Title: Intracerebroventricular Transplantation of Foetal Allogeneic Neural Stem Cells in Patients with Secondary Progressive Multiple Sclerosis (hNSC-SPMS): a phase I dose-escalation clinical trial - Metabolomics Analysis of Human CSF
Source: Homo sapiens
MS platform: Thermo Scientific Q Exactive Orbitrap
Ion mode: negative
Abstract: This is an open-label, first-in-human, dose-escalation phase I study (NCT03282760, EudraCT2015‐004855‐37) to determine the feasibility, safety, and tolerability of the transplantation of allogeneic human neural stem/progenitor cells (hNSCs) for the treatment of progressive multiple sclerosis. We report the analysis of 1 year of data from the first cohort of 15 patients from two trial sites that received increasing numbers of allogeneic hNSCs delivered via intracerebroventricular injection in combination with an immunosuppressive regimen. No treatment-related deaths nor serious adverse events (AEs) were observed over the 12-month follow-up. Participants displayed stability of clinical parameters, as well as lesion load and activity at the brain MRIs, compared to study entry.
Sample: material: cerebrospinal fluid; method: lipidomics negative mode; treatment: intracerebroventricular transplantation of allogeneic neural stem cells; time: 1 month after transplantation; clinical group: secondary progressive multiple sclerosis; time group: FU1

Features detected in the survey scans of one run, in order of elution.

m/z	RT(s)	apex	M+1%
374.993	244	7.8e3	-
418.196	244	7.5e3	-
142.086	244	6.9e3	-
548.425	245	1.0e4	-
270.146	245	9.6e3	-
139.050	245	7.7e3	-
159.077	245	1.8e4	-
191.082	245	9.6e3	-
243.180	245	9.1e3	-
198.124	245	8.6e3	-
165.837	245	8.4e3	-
286.203	245	7.8e3	-
503.203	246	9.4e3	-
155.070	246	8.8e3	-
315.006	246	8.7e3	-
259.122	246	8.6e3	-
221.049	246	8.6e3	-
205.159	246	8.5e3	-
353.200	246	7.2e3	-
261.146	246	1.7e4	-
1016.854	246	9.6e3	-
195.077	246	9.1e3	-
194.093	246	9.0e3	-
376.297	246	9.0e3	-
478.217	246	8.8e3	-
171.014	246	8.4e3	-
135.055	246	8.4e3	-
214.189	246	7.4e3	-
215.093	246	9.4e3	-
432.124	246	9.4e3	-
232.975	246	8.8e3	-
143.082	246	7.6e3	-
217.119	247	1.8e4	-
330.292	247	1.2e4	-
161.071	247	8.8e3	-
196.109	247	8.6e3	-
473.218	247	8.2e3	-
243.135	247	7.9e3	-
200.173	247	1.1e4	-
302.198	247	9.9e3	-
